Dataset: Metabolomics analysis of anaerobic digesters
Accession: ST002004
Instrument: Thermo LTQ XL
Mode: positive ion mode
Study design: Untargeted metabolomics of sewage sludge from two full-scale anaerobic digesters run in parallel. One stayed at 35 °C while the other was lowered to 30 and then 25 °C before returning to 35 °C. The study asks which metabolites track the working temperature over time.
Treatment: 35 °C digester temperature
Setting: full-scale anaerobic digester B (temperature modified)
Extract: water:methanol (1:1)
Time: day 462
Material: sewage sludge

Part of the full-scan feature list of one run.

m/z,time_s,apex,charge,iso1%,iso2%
540.534,37,7.4e4,1,36,-
554.550,37,5.4e4,1,37,-
319.284,37,5.2e4,1,23,-
526.518,37,5.0e4,1,37,-
364.342,37,4.4e4,-,-,-
568.565,37,3.5e4,1,45,-
512.503,37,3.1e4,1,32,-
552.534,37,3.0e4,1,42,-
347.315,37,3.0e4,-,-,-
538.518,37,2.7e4,1,33,-
344.197,37,2.6e4,-,-,-
314.175,37,2.5e4,-,-,-
422.384,37,2.4e4,1,30,-
308.170,37,2.0e4,-,-,-
480.425,37,1.7e4,-,-,-
520.507,37,1.3e4,-,-,-
580.565,37,1.0e4,-,-,-
582.581,37,1.0e4,-,-,-
291.143,37,9.7e3,-,-,-
436.399,37,8.5e3,-,-,-
415.211,38,1.4e5,1,16,-
336.311,38,6.4e4,1,20,-
377.326,38,2.9e4,-,-,-
272.128,38,1.8e4,-,-,-
473.264,38,1.6e4,-,-,-
288.159,38,1.2e4,-,-,-
609.592,38,1.2e4,-,-,-
275.175,38,1.2e4,-,-,-
536.502,38,1.0e4,-,-,-
291.253,38,8.7e3,-,-,-
227.128,38,8.6e3,-,-,-
432.238,39,1.6e5,1,25,-
394.352,39,4.5e4,1,23,-
408.368,39,4.2e4,1,34,-
466.409,39,4.1e4,1,31,-
357.311,39,3.8e4,-,-,-
582.544,39,3.2e4,1,36,-
568.529,39,2.2e4,-,-,-
369.170,39,2.1e4,-,-,-
268.097,39,1.7e4,-,-,-
453.166,39,1.5e4,-,-,-
105.042,39,1.4e4,-,-,-
582.493,39,1.4e4,-,-,-
249.206,39,1.2e4,-,-,-
538.467,39,1.2e4,-,-,-
453.397,39,1.1e4,-,-,-
308.279,39,1.1e4,-,-,-
305.268,39,9.0e3,-,-,-
570.544,40,1.9e5,1,28,4
584.560,40,1.2e5,1,35,-
556.529,40,7.7e4,1,33,-
445.233,40,5.4e4,1,21,-
425.136,40,5.2e4,1,25,-
317.247,40,3.9e4,1,21,-
542.513,40,3.0e4,1,34,-
314.093,40,2.2e4,-,-,-
598.575,40,2.0e4,1,49,-
596.560,40,1.7e4,-,-,-
354.265,40,1.7e4,-,-,-
215.083,40,1.6e4,-,-,-
554.513,40,1.4e4,1,38,-
293.105,40,1.3e4,-,-,-
315.232,40,1.2e4,-,-,-
216.159,40,1.2e4,-,-,-
209.153,40,1.2e4,-,-,-
528.498,40,9.4e3,-,-,-
550.518,40,8.9e3,-,-,-
622.612,40,7.7e3,-,-,-
258.242,41,1.8e5,1,9,-
380.337,41,7.7e4,1,18,-
228.196,41,4.7e4,-,-,-
363.310,41,4.6e4,-,-,-
524.451,41,3.1e4,1,33,-
319.263,41,2.4e4,-,-,-
352.305,41,1.7e4,-,-,-
298.274,41,1.6e4,-,-,-
235.154,41,8.9e3,-,-,-
640.537,41,8.1e3,-,-,-
397.293,41,8.0e3,-,-,-
60.044,42,4.5e5,-,-,-
64.015,42,3.7e5,-,-,-
510.435,42,3.7e4,1,24,-
111.066,42,1.5e4,-,-,-
120.966,42,1.4e4,-,-,-
301.252,42,1.3e4,-,-,-
335.279,42,1.1e4,-,-,-
253.162,42,9.5e3,-,-,-
243.170,43,4.1e4,-,-,-
452.394,43,3.5e4,-,-,-
244.227,43,3.1e4,-,-,-
221.174,43,2.4e4,-,-,-
237.102,43,1.5e4,-,-,-
104.992,43,1.2e4,-,-,-
279.216,43,1.2e4,-,-,-
682.634,43,1.2e4,-,-,-
80.993,43,1.1e4,-,-,-
207.159,44,1.5e5,1,8,-
224.186,44,3.0e4,-,-,-
333.206,44,2.1e4,-,-,-
287.058,44,1.8e4,-,-,-
439.382,44,1.8e4,-,-,-
295.120,44,1.4e4,-,-,-
217.159,44,1.0e4,-,-,-
407.335,44,8.2e3,-,-,-
424.363,45,1.2e5,1,20,-
438.379,45,3.7e4,-,-,-
490.352,45,2.5e4,-,-,-
568.477,45,2.5e4,1,24,-
142.016,45,1.7e4,-,-,-
626.519,45,1.3e4,-,-,-
445.292,45,1.0e4,-,-,-
314.138,45,7.5e3,-,-,-
164.110,46,1.6e5,-,-,-
502.373,46,8.9e4,1,23,-
286.237,46,3.5e4,-,-,-
554.462,46,2.9e4,-,-,-
324.238,46,1.8e4,-,-,-
231.159,46,1.7e4,-,-,-
612.503,46,1.5e4,-,-,-
382.280,46,1.3e4,-,-,-
556.405,46,1.1e4,-,-,-
286.106,46,8.3e3,-,-,-
429.297,46,8.3e3,-,-,-
288.253,46,1.7e5,-,-,-
159.043,46,2.3e4,-,-,-
284.258,46,1.4e4,-,-,-
195.122,46,1.1e4,-,-,-
440.321,46,8.3e3,-,-,-
251.185,47,1.8e5,-,-,-
144.982,47,1.0e5,-,-,-
482.404,47,7.3e4,-,-,-
316.285,47,7.0e4,1,11,-
496.420,47,5.1e4,-,-,-
146.980,47,3.5e4,-,-,-
286.121,47,1.0e4,-,-,-
335.258,47,9.1e3,-,-,-
297.242,48,1.7e5,-,-,-
193.143,48,1.4e5,-,-,-
512.415,48,1.4e5,-,-,-
546.399,48,8.5e4,1,27,-
526.430,48,8.1e4,1,28,-
468.389,48,7.6e4,-,-,-
590.426,48,7.6e4,-,-,-
293.211,48,7.0e4,-,-,-
309.227,48,6.9e4,-,-,-
287.117,48,6.8e4,-,-,-
500.378,48,4.7e4,-,-,-
442.337,48,4.7e4,-,-,-
384.295,48,4.2e4,-,-,-
540.446,48,3.9e4,-,-,-
584.472,48,3.5e4,-,-,-
277.216,48,3.5e4,-,-,-
279.231,48,2.8e4,-,-,-
165.113,48,1.4e4,-,-,-
96.921,48,1.1e4,-,-,-
331.209,48,1.1e4,-,-,-
499.370,48,9.1e3,-,-,-
556.441,49,7.4e4,-,-,-
570.457,49,5.8e4,-,-,-
284.222,49,4.9e4,-,-,-
634.453,49,4.2e4,-,-,-
732.548,49,3.4e4,-,-,-
244.190,49,3.0e4,-,-,-
114.091,49,2.9e4,-,-,-
308.096,49,2.1e4,-,-,-
111.066,49,1.3e4,-,-,-
301.216,49,1.2e4,-,-,-
498.363,49,8.6e3,-,-,-
194.643,49,8.3e3,-,-,-
324.070,50,4.9e4,-,-,-
256.263,50,3.4e4,-,-,-
328.321,50,2.7e4,-,-,-
165.109,50,2.3e4,-,-,-
246.206,50,2.3e4,-,-,-
319.227,50,2.3e4,-,-,-
140.002,50,1.9e4,-,-,-
406.202,51,3.2e5,1,22,3
300.289,51,2.0e5,1,17,-
258.242,51,1.5e5,1,14,-
326.378,51,1.0e5,1,18,-
286.274,51,5.1e4,-,-,-
118.086,51,3.2e4,-,-,-
181.028,51,1.4e4,-,-,-
200.023,51,1.3e4,-,-,-
356.388,52,1.3e4,-,-,-
168.960,52,8.2e3,-,-,-
101.071,53,5.8e4,-,-,-
316.212,53,2.8e4,-,-,-
332.331,53,1.8e4,-,-,-
242.284,54,2.8e5,1,9,-
123.091,54,1.5e5,-,-,-
304.299,54,7.4e4,1,20,-
300.201,55,9.8e3,-,-,-
358.368,56,2.5e4,1,28,-
356.352,56,1.6e4,-,-,-
330.336,56,2.5e4,1,26,-
227.175,56,1.8e4,-,-,-
124.087,56,1.8e4,-,-,-
124.086,57,1.9e4,-,-,-
56.049,57,7.6e3,-,-,-
74.096,58,5.9e4,-,-,-
83.060,60,3.8e4,-,-,-
79.989,61,1.6e5,-,-,-
710.069,63,9.0e3,-,-,-
122.096,64,1.5e4,-,-,-
387.180,64,9.1e3,-,-,-
719.058,65,4.1e4,-,-,-
173.078,65,8.8e3,-,-,-
177.043,66,1.6e5,-,-,-
74.096,66,6.0e4,-,-,-
181.037,66,4.1e4,-,-,-
88.063,68,1.6e4,-,-,-
721.055,68,1.6e4,-,-,-
89.059,68,1.5e4,-,-,-
124.040,68,9.4e3,-,-,-
713.067,69,2.3e5,-,-,-
127.050,69,1.5e4,-,-,-
658.053,69,8.8e3,-,-,-
285.047,70,6.0e4,-,-,-
243.097,70,1.7e4,-,-,-
234.040,70,1.0e4,-,-,-
391.284,70,7.6e3,-,-,-
415.324,70,7.6e3,-,-,-
177.043,71,1.5e5,-,-,-
715.064,73,1.7e5,-,-,-
709.073,73,1.0e5,-,-,-
340.047,73,6.2e4,-,-,-
289.041,74,1.5e4,-,-,-
711.070,75,1.7e5,-,-,-
717.061,75,9.2e4,-,-,-
287.044,75,4.3e4,-,-,-
217.104,75,2.6e4,-,-,-
89.059,75,2.0e4,-,-,-
232.044,75,1.9e4,-,-,-
81.044,75,9.0e3,-,-,-
283.035,75,8.4e3,-,-,-
194.070,75,8.1e3,-,-,-
283.049,76,3.8e4,-,-,-
336.053,76,3.7e4,-,-,-
122.096,76,1.4e4,-,-,-
215.175,76,9.6e3,-,-,-
165.113,76,9.7e3,-,-,-
168.122,77,3.5e4,-,-,-
287.116,78,1.4e4,-,-,-
141.066,78,8.4e3,-,-,-
60.044,79,2.0e5,-,-,-
151.096,80,6.7e4,-,-,-
59.060,82,3.8e5,-,-,-
71.037,82,7.6e3,-,-,-
287.116,84,1.7e4,-,-,-
177.112,84,1.1e4,-,-,-
166.107,84,1.0e4,-,-,-
512.415,84,9.8e3,-,-,-
710.069,84,8.7e3,-,-,-
196.067,84,8.6e3,-,-,-
287.029,84,7.8e3,-,-,-
83.060,85,5.8e4,-,-,-
212.149,85,4.1e4,-,-,-
324.069,85,1.6e4,-,-,-
230.046,85,1.6e4,-,-,-
716.061,85,1.2e4,-,-,-
377.326,85,8.8e3,-,-,-
195.122,86,2.9e5,1,6,-
79.989,86,2.6e5,-,-,-
95.060,86,8.9e3,-,-,-
59.060,87,3.9e5,-,-,-
175.096,87,3.3e4,-,-,-
232.044,87,1.5e4,-,-,-
64.015,88,1.9e5,-,-,-
133.085,89,1.8e4,-,-,-
101.071,89,1.7e4,-,-,-
285.031,89,9.7e3,-,-,-
89.059,92,2.5e4,-,-,-
397.294,92,7.6e3,-,-,-
123.091,93,6.1e4,-,-,-
256.175,93,5.1e4,-,-,-
165.113,93,1.3e4,-,-,-
496.420,93,1.0e4,-,-,-
105.090,93,7.8e3,-,-,-
144.982,94,4.8e4,-,-,-
89.060,94,1.7e4,-,-,-
210.133,94,1.6e4,-,-,-
408.368,94,9.1e3,-,-,-
105.042,94,8.5e3,-,-,-
59.060,96,3.8e5,-,-,-
64.015,96,1.6e5,-,-,-
306.263,96,2.1e4,-,-,-
326.378,96,1.2e4,-,-,-
79.989,96,2.6e5,-,-,-
60.044,96,2.5e5,-,-,-
81.988,96,1.5e4,-,-,-
114.091,96,1.3e4,-,-,-
732.000,97,9.5e3,-,-,-
354.285,99,8.0e3,-,-,-
415.324,99,7.9e3,-,-,-
502.373,100,3.9e4,-,-,-
707.076,100,2.6e4,-,-,-
342.044,100,2.4e4,-,-,-
88.063,100,1.3e4,-,-,-
547.402,100,1.0e4,-,-,-
240.152,100,9.8e3,-,-,-
59.060,101,4.4e5,-,-,-
179.040,101,1.6e5,-,-,-
338.050,101,7.4e4,-,-,-
482.404,101,1.8e4,-,-,-
468.388,101,1.1e4,-,-,-
124.087,101,9.4e3,-,-,-
660.049,101,7.7e3,-,-,-
114.091,103,1.7e4,-,-,-
232.044,103,1.5e4,-,-,-
712.066,103,1.2e4,-,-,-
88.063,103,1.1e4,-,-,-
714.063,104,1.2e4,-,-,-
239.149,106,8.5e4,-,-,-
305.157,106,8.6e3,-,-,-
546.399,107,2.4e4,-,-,-
261.130,109,2.6e4,-,-,-
60.044,110,2.2e5,-,-,-
254.159,111,2.2e4,-,-,-
136.061,112,9.6e4,-,-,-
503.376,112,1.5e4,-,-,-
114.091,112,1.1e4,-,-,-
79.989,113,3.1e5,-,-,-
252.102,113,1.0e4,-,-,-
59.060,115,2.5e5,-,-,-
252.103,115,1.6e4,-,-,-
64.015,116,2.5e5,-,-,-
266.124,116,8.7e4,1,11,-
287.116,116,4.0e4,-,-,-
397.294,116,7.7e3,-,-,-
356.352,118,8.3e3,-,-,-
88.075,118,1.5e5,-,-,-
214.016,118,8.2e3,-,-,-
60.044,119,2.5e5,-,-,-
118.086,119,9.5e3,-,-,-
150.077,119,9.3e3,-,-,-
252.120,119,8.8e3,-,-,-
64.015,122,2.5e5,-,-,-
252.121,122,9.0e3,-,-,-
252.103,123,2.4e4,-,-,-
526.430,123,9.7e3,-,-,-
252.095,123,9.5e3,-,-,-
168.065,128,8.7e3,-,-,-
105.042,128,7.6e3,-,-,-
79.989,129,4.3e5,-,-,-
60.044,129,3.0e5,-,-,-
64.015,129,2.5e5,-,-,-
88.075,129,1.8e5,-,-,-
287.116,129,5.1e4,-,-,-
83.060,129,2.0e4,-,-,-
219.122,129,1.2e4,-,-,-
112.895,129,9.2e3,-,-,-
59.060,130,2.7e5,-,-,-
81.987,130,2.1e4,-,-,-
79.989,131,4.3e5,-,-,-
227.175,131,2.0e4,-,-,-
96.921,131,1.4e4,-,-,-
252.113,132,6.2e4,-,-,-
123.091,132,1.5e4,-,-,-
512.415,132,7.7e3,-,-,-
136.062,133,4.3e5,-,-,-
252.103,135,3.6e4,-,-,-
252.119,136,1.9e4,-,-,-
252.086,136,8.2e3,-,-,-
254.109,136,7.5e3,-,-,-
79.989,137,4.3e5,-,-,-
60.044,137,2.8e5,-,-,-
114.091,137,1.0e4,-,-,-
252.127,140,1.3e4,-,-,-
114.091,140,1.2e4,-,-,-
118.086,140,1.1e4,-,-,-
252.088,140,1.1e4,-,-,-
145.097,142,9.8e4,-,-,-
74.096,142,4.3e4,-,-,-
60.044,143,2.5e5,-,-,-
244.191,143,9.7e3,-,-,-
350.326,143,8.1e3,-,-,-
59.060,143,2.5e5,-,-,-
128.070,143,2.2e4,-,-,-
79.989,144,4.3e5,1,1,-
60.044,144,2.7e5,-,-,-
252.104,144,7.5e4,-,-,-
253.106,144,6.3e4,-,-,-
252.089,144,1.4e4,-,-,-
252.129,144,1.1e4,-,-,-
252.051,145,1.1e4,-,-,-
79.989,146,4.2e5,1,1,-
64.015,146,2.5e5,-,-,-
252.102,146,4.5e4,-,-,-
137.042,146,1.1e4,-,-,-
251.993,146,8.9e3,-,-,-
300.201,147,5.0e4,-,-,-
283.175,147,2.3e4,-,-,-
252.120,147,2.2e4,-,-,-
252.096,147,2.1e4,-,-,-
252.091,147,1.1e4,-,-,-
252.125,147,1.1e4,-,-,-
252.115,148,4.8e4,-,-,-
252.097,148,2.1e4,-,-,-
254.113,148,1.8e4,-,-,-
